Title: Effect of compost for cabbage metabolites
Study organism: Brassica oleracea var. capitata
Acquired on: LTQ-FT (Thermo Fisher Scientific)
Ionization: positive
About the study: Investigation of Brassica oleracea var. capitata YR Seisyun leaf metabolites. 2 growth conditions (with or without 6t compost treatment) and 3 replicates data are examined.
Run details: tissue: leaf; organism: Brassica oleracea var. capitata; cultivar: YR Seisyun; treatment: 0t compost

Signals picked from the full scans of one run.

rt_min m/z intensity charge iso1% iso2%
33.87 378.017 8.1e3 - - -
33.94 1118.764 1.2e4 - - -
33.94 540.939 9.3e3 - - -
33.97 540.927 1.0e4 - - -
34.00 843.453 1.0e4 - - -
34.03 810.436 1.9e4 - - -
34.03 308.000 1.9e4 - - -
34.03 188.021 1.2e4 - - -
34.03 239.212 8.4e3 - - -
34.06 495.113 1.6e4 - - -
34.09 266.232 4.5e4 - - -
34.09 380.038 1.9e4 - - -
34.09 315.093 1.5e4 - - -
34.12 470.357 3.5e4 - - -
34.12 309.997 1.6e4 - - -
34.12 469.339 1.2e4 - - -
34.12 726.377 7.8e3 - - -
34.15 695.463 1.0e4 - - -
34.15 304.646 8.0e3 - - -
34.22 249.206 2.0e4 - - -
34.24 382.029 2.3e4 - - -
34.24 810.453 1.0e4 - - -
34.27 381.035 3.6e4 - - -
34.27 610.274 2.2e4 - - -
34.27 188.017 2.1e4 - - -
34.27 315.093 1.6e4 - - -
34.27 224.185 1.3e4 - - -
34.27 223.537 1.3e4 - - -
34.30 540.604 1.4e4 - - -
34.40 725.495 1.1e4 - - -
34.40 223.535 9.8e3 - - -
34.43 541.614 1.2e4 - - -
34.46 1101.618 1.5e4 - - -
34.46 640.286 1.0e4 - - -
34.46 811.440 8.6e3 - - -
34.49 1132.737 2.1e4 - - -
34.49 308.000 2.1e4 - - -
34.49 142.097 1.2e4 - - -
34.49 693.448 8.5e3 - - -
34.55 811.401 2.4e4 - - -
